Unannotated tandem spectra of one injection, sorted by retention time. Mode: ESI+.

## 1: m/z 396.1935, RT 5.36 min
Ion m/z       norm. int.
105.067       5
114.042       3
120.083       4
131.085       3
138.036       7
139.044       4
140.053       7
152.053       7
166.067       11
180.085       4
296.293       19
376.229       3
392.224       3
394.197       100
396.193       54

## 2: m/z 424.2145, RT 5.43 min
Ion m/z       norm. int.
110.011       7
131.082       8
152.054       9
153.061       7
156.048       6
166.065       7
168.047       100
169.055       11
170.051       7
180.047       7
182.063       8
184.041       7
194.064       11
208.079       10
222.094       8
360.233       13
390.205       9
424.214       11

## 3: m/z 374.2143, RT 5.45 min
Ion m/z       norm. int.
98.014        10
105.069       12
107.076       9
117.068       14
140.052       13
143.088       9
149.044       9
152.055       14
178.068       12
181.101       9
202.065       10
204.084       11
216.087       10
230.101       9
234.092       10
342.189       14
345.207       10
374.214       100

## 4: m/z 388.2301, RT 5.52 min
Ion m/z       norm. int.
117.075       25
149.023       25
152.053       100
153.061       28
166.069       27
168.049       38
178.067       100
192.082       25
196.112       34
204.081       25
206.066       26
206.099       24
224.107       26
340.168       54
341.173       30
358.185       72
370.181       33
372.196       38

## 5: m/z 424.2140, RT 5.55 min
Ion m/z       norm. int.
105.068       7
126.004       8
152.050       17
153.025       11
154.069       7
166.070       8
168.048       100
169.052       16
170.041       7
178.068       9
184.041       7
194.062       13
206.064       9
208.079       9
220.073       7
266.083       7
322.162       7
360.234       10

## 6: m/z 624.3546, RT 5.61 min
Ion m/z       norm. int.
117.070       9
153.060       7
264.104       8
265.110       6
276.107       8
351.962       5
376.230       5
393.970       11
394.036       5
408.220       5
415.971       8
424.216       8
455.983       5
475.994       11
477.989       10
540.003       17
558.016       8
622.028       100

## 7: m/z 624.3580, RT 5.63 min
Ion m/z       norm. int.
129.070       5
140.051       6
152.054       9
182.967       5
267.940       5
276.111       8
289.943       5
294.116       5
376.231       6
391.983       5
393.970       8
413.973       7
475.992       8
477.985       6
540.008       17
541.006       5
558.015       5
622.030       100

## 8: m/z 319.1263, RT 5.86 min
Ion m/z       norm. int.
131.069       8
132.080       13
144.084       9
152.050       8
173.028       20
186.038       14
187.114       5
188.053       100
189.056       22
190.067       17
213.046       8
214.049       5
220.107       8
221.118       5
228.072       10
234.122       12
317.207       5
319.127       25

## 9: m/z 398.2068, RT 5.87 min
Ion m/z       norm. int.
138.035       14
152.053       38
153.060       37
166.069       82
168.049       16
180.084       15
194.062       15
221.087       24
224.107       17
248.110       15
276.104       32
278.123       19
280.137       100
294.116       70
296.293       20
297.300       15
392.225       15
398.211       19

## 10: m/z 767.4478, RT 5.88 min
Ion m/z       norm. int.
141.060       19
166.069       27
180.084       11
194.100       38
263.132       29
276.140       15
290.161       10
344.204       28
344.256       25
345.209       11
358.217       12
360.199       31
374.215       11
375.222       100
376.227       38
377.225       11
392.227       13
767.443       33

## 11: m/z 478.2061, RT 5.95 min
Ion m/z       norm. int.
97.013        9
139.044       6
153.063       8
154.064       6
165.115       7
166.063       5
178.071       6
218.095       6
230.190       8
344.259       20
344.312       5
345.265       6
356.211       7
366.240       17
374.221       12
375.214       6
376.230       8
478.204       100

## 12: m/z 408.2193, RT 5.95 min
Ion m/z       norm. int.
97.009        17
152.054       35
153.062       35
166.068       100
167.072       16
168.047       45
169.056       56
178.069       23
180.084       17
208.078       16
224.110       31
280.136       33
310.109       25
342.190       19
356.206       36
374.215       60
375.216       26
392.222       19

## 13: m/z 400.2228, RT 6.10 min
Ion m/z       norm. int.
138.036       19
151.046       16
152.052       32
153.060       59
166.069       100
178.067       18
192.084       36
208.078       21
221.088       43
224.110       23
276.106       17
280.135       75
289.172       17
294.116       68
295.120       15
296.291       25
392.225       20
400.224       29

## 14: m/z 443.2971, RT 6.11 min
Ion m/z       norm. int.
140.054       5
149.026       7
154.050       5
171.120       5
181.095       8
243.118       6
376.233       4
441.191       5
443.297       100

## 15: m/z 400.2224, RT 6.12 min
Ion m/z       norm. int.
138.037       23
152.052       34
153.060       67
164.051       22
166.068       100
192.083       50
220.077       23
221.087       50
224.109       41
250.122       33
276.105       44
280.136       91
281.141       19
289.174       49
294.115       82
296.294       44
371.215       25
400.224       19

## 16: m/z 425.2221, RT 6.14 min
Ion m/z       norm. int.
152.054       19
153.059       13
154.068       12
166.069       48
168.046       20
169.055       26
177.064       11
178.067       27
182.064       12
194.097       14
208.078       19
220.078       15
221.089       13
222.093       40
344.256       33
366.241       70
367.242       21
425.222       100

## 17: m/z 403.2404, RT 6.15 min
Ion m/z       norm. int.
152.052       48
153.061       15
154.068       14
161.094       14
166.068       41
178.067       13
179.075       12
192.084       14
216.081       14
218.100       14
232.116       12
280.135       25
289.170       15
294.117       12
342.188       20
356.204       34
374.214       100
401.267       17

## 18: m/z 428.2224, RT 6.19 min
Ion m/z       norm. int.
103.055       4
121.101       4
152.053       6
154.065       6
166.070       6
168.046       14
170.045       6
178.071       7
180.060       4
194.904       6
376.229       7
377.228       4
428.222       100

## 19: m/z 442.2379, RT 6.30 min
Ion m/z       norm. int.
116.051       5
126.095       7
168.047       10
169.053       7
178.069       4
192.085       5
254.102       6
274.092       6
276.110       4
319.188       6
360.197       4
376.235       6
442.237       100

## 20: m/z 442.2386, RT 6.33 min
Ion m/z       norm. int.
105.067       2
109.101       2
134.056       5
147.120       2
151.046       2
152.054       6
154.065       2
168.048       4
194.095       2
234.096       2
311.253       2
360.197       2
391.218       2
442.238       100

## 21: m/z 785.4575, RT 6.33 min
Ion m/z       norm. int.
93.069        10
131.084       10
139.055       11
153.073       9
166.069       13
342.191       9
344.205       18
358.217       36
374.216       18
376.231       100
377.232       34
390.211       18
391.217       9
392.225       16
394.243       16
395.248       10
783.438       22
785.458       52

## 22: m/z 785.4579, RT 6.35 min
Ion m/z       norm. int.
97.011        8
140.054       21
143.086       8
166.069       9
224.106       13
280.135       11
344.259       9
345.257       8
358.220       33
375.215       11
376.230       100
377.235       40
390.211       9
392.228       12
394.240       16
395.242       8
783.445       18
785.455       49

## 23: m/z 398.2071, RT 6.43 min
Ion m/z       norm. int.
152.054       27
153.061       25
166.067       39
168.048       17
169.056       15
181.093       38
192.085       26
208.083       20
221.086       45
224.110       100
232.078       16
276.107       20
278.120       23
280.137       31
294.117       40
296.296       18
376.232       17
390.207       30

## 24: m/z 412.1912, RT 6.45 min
Ion m/z       norm. int.
97.011        6
148.117       7
152.052       11
166.069       12
168.047       6
169.056       8
182.062       7
190.067       7
220.077       8
240.103       6
250.124       7
294.113       8
310.111       5
374.203       7
376.228       7
409.226       5
410.183       5
412.193       100

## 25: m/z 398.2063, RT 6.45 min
Ion m/z       norm. int.
152.052       55
153.059       19
154.067       28
166.067       52
178.068       18
181.095       29
182.063       17
192.083       36
195.069       20
208.080       17
221.087       50
224.109       100
225.113       17
250.124       41
276.106       26
280.136       37
294.116       41
372.201       17

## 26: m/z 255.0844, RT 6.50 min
Ion m/z       norm. int.
159.113       6
161.136       9
172.096       25
184.030       14
185.034       7
213.038       71
214.037       14
215.029       9
255.083       100

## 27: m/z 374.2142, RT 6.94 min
Ion m/z       norm. int.
97.010        14
152.052       15
153.062       10
163.047       19
164.051       11
178.068       46
179.076       11
192.082       12
194.094       12
204.085       11
206.103       10
288.136       11
340.172       35
341.173       13
342.185       18
356.202       10
372.199       37
374.214       100

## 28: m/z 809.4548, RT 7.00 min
Ion m/z       norm. int.
129.067       7
166.070       8
174.089       12
180.082       7
224.112       11
234.093       8
262.129       7
278.122       13
279.124       7
280.138       7
294.116       7
358.215       7
374.213       12
376.231       10
416.218       7
466.200       9
807.440       20
809.453       100

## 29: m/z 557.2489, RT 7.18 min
Ion m/z       norm. int.
152.052       15
166.067       15
167.084       10
169.053       10
178.067       24
179.075       13
184.042       22
188.049       10
218.102       22
234.130       13
256.115       10
324.174       10
342.188       19
356.204       41
357.206       20
374.213       100
375.220       38
376.214       19

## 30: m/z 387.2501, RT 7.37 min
Ion m/z       norm. int.
97.010        13
151.045       10
152.052       24
153.060       13
161.097       17
162.037       16
163.045       11
164.051       21
177.059       13
178.068       100
179.077       15
190.069       13
192.083       19
216.083       22
232.114       12
272.111       56
340.171       58
358.185       9

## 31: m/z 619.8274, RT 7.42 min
Ion m/z       norm. int.
152.054       77
153.061       44
166.065       100
194.096       42
209.084       42
224.108       78
235.135       50
238.088       68
261.077       45
342.191       51
343.183       43
374.215       48
375.226       49
388.200       41
390.208       55
408.218       56
477.985       50
539.999       93

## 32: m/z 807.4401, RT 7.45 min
Ion m/z       norm. int.
161.113       6
166.066       5
190.026       8
190.064       5
201.088       5
202.116       5
240.088       6
374.228       5
376.239       6
390.199       8
398.230       13
400.243       9
412.187       10
416.219       10
432.212       9
464.194       11
805.426       23
807.441       100

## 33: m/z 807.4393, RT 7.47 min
Ion m/z       norm. int.
259.163       4
280.140       4
287.157       4
376.225       4
392.224       3
398.227       12
399.236       5
401.204       4
414.209       3
415.217       4
416.224       5
432.201       3
432.266       3
464.187       9
466.201       3
769.462       4
805.421       11
807.438       100

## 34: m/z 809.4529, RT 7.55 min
Ion m/z       norm. int.
143.083       9
145.065       12
184.074       18
224.111       12
238.089       10
276.107       9
278.121       7
288.144       8
374.215       8
376.223       13
390.214       11
400.196       8
408.210       9
416.224       13
432.199       8
805.427       11
807.440       100
809.450       41

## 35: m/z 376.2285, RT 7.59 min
Ion m/z       norm. int.
147.120       4
152.053       5
166.068       4
208.080       3
224.040       90
225.044       20
226.038       7
242.102       4
251.062       7
257.020       38
258.021       13
259.016       11
324.176       5
340.084       3
342.191       7
344.193       4
374.077       100
374.217       20

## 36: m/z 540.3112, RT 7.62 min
Ion m/z       norm. int.
126.040       5
127.023       8
133.101       7
152.053       8
154.068       6
166.069       11
172.099       8
185.133       7
202.076       6
224.111       12
232.130       13
240.090       9
276.101       6
278.117       11
374.215       5
376.232       6
538.297       26
540.314       100

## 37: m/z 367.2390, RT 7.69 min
Ion m/z       norm. int.
116.052       3
156.138       4
172.116       2
309.218       5
310.236       2
325.209       4
326.211       4
327.230       5
367.239       100

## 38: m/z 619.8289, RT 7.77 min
Ion m/z       norm. int.
143.084       20
150.037       17
168.049       18
169.054       16
182.060       24
194.066       21
221.088       18
226.104       17
280.134       16
336.231       24
366.239       100
367.247       38
391.219       36
406.205       20
441.193       18
540.006       41
558.013       24
618.307       27

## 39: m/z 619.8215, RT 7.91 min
Ion m/z       norm. int.
113.036       46
152.049       67
153.061       39
166.065       51
178.111       35
221.089       36
224.110       87
276.104       42
282.119       59
292.098       48
374.215       41
376.225       50
390.205       67
392.221       40
415.969       36
475.995       78
540.005       100
558.014       93

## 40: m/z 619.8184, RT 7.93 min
Ion m/z       norm. int.
133.103       64
145.100       37
153.056       81
166.068       100
181.092       45
224.108       45
290.917       46
366.243       56
377.242       45
389.192       46
391.215       89
406.203       40
430.187       46
455.988       43
477.987       70
530.745       42
540.007       97
558.011       41

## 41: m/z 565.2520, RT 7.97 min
Ion m/z       norm. int.
152.054       10
166.071       7
167.074       6
168.046       6
174.091       12
204.085       7
222.000       18
224.103       7
235.009       7
260.114       7
280.147       8
294.112       8
333.239       8
344.127       13
367.245       9
492.256       10
508.248       16
565.252       100

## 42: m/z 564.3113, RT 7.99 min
Ion m/z       norm. int.
139.036       4
145.063       4
152.051       6
180.083       4
195.101       5
234.057       4
235.010       4
238.087       4
288.143       4
344.129       17
345.128       5
354.149       5
408.252       4
492.255       5
508.249       22
509.249       12
510.245       5
564.311       100

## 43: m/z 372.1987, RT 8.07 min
Ion m/z       norm. int.
97.012        8
145.089       9
149.029       9
152.054       8
153.059       8
161.093       7
164.052       7
178.069       64
179.074       14
204.084       6
216.084       13
224.108       7
272.110       27
327.226       7
329.241       7
340.174       27
341.177       11
372.200       100

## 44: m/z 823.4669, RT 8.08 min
Ion m/z       norm. int.
115.075       10
133.097       9
234.095       10
258.158       7
269.188       14
280.128       7
322.142       7
332.224       7
408.217       8
412.193       19
414.269       7
416.219       8
432.211       16
433.223       9
480.223       18
820.390       10
821.424       24
823.472       100

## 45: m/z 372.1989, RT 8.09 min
Ion m/z       norm. int.
97.010        8
135.026       7
152.054       7
163.043       10
164.054       6
177.060       5
178.068       13
179.076       10
191.076       5
272.112       18
273.113       8
329.234       6
340.174       18
341.174       7
342.173       4
370.240       11
370.297       11
372.199       100

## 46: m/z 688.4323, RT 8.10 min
Ion m/z       norm. int.
272.070       7
327.230       13
328.233       4
345.240       4
346.249       4
376.234       4
384.194       100
385.195       29
386.199       3

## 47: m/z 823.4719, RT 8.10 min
Ion m/z       norm. int.
152.051       8
175.133       9
231.159       10
238.090       7
257.173       8
269.189       16
360.242       8
376.230       10
384.246       12
390.207       9
412.194       21
414.263       14
432.212       35
433.221       11
467.301       8
480.218       10
821.412       25
823.472       100

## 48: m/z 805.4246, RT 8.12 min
Ion m/z       norm. int.
97.015        4
166.071       6
167.074       4
168.045       6
184.073       6
256.128       4
375.221       4
376.229       5
392.218       5
393.231       5
396.213       9
397.223       5
414.176       4
433.218       5
462.171       9
463.182       6
769.460       5
805.422       100

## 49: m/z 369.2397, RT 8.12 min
Ion m/z       norm. int.
232.073       3
272.115       3
327.230       34
328.230       17
340.169       3
345.237       6
369.240       100

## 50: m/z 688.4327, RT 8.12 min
Ion m/z       norm. int.
179.072       4
250.122       4
272.064       5
280.135       5
282.191       3
325.272       4
327.231       11
328.227       6
344.249       3
376.228       4
384.193       100
385.196       18
386.199       7

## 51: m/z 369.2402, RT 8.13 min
Ion m/z       norm. int.
143.087       7
178.068       5
179.073       7
287.203       8
327.230       48
328.230       16
345.245       12
367.263       6
369.241       100

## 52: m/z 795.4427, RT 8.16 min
Ion m/z       norm. int.
133.107       9
145.099       14
152.057       13
166.070       18
169.103       12
181.091       10
208.079       16
340.173       18
344.259       11
358.184       15
372.198       30
374.212       23
376.229       13
390.210       38
391.209       13
668.374       9
713.404       19
795.442       100

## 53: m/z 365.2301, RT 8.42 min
Ion m/z       norm. int.
164.055       4
327.228       12
365.230       100

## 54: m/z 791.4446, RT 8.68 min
Ion m/z       norm. int.
115.075       9
163.109       7
173.115       7
180.086       6
194.144       7
233.174       8
353.228       7
366.239       11
398.212       23
399.212       8
415.258       7
416.224       96
417.224       18
418.220       7
448.190       11
767.531       6
789.424       9
791.445       100

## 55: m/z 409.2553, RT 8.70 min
Ion m/z       norm. int.
99.027        5
152.053       6
153.061       4
154.067       7
166.069       5
168.050       9
169.056       7
178.077       7
180.052       6
183.113       5
192.083       4
195.069       6
220.078       5
222.094       5
294.115       9
310.113       6
407.220       4
409.256       100

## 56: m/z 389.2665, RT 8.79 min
Ion m/z       norm. int.
119.025       18
131.085       23
137.034       24
138.037       24
149.022       28
152.052       100
153.059       42
164.053       45
166.068       38
178.069       87
179.074       31
190.067       19
218.101       31
230.096       21
232.114       29
258.128       40
360.157       79
389.262       21

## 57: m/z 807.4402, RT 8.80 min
Ion m/z       norm. int.
157.121       8
175.098       6
184.094       6
188.105       9
205.148       5
220.079       7
287.160       14
290.112       7
366.241       18
367.245       7
368.199       13
398.231       19
464.190       11
505.334       6
608.400       6
787.459       7
805.434       6
807.442       100

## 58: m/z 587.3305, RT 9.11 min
Ion m/z       norm. int.
138.036       7
152.054       6
166.072       11
168.047       10
174.090       6
204.082       5
220.074       20
224.109       6
250.123       6
254.083       7
278.118       7
352.220       10
366.241       24
376.233       8
390.210       6
393.231       6
398.215       5
587.331       100

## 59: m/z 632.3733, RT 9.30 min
Ion m/z       norm. int.
107.084       5
166.071       5
174.095       10
366.241       6
367.238       7
392.216       7
629.407       6
632.373       100

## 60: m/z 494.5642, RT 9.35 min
Ion m/z       norm. int.
95.071        5
152.053       5
153.062       4
159.113       5
271.317       4
494.565       100

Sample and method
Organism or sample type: Cyanobacteria
Acquired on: maXis
Study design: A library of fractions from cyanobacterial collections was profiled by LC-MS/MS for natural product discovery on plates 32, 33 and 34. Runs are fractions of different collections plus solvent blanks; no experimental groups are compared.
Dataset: Cyanobacteria Plate 32 33 34
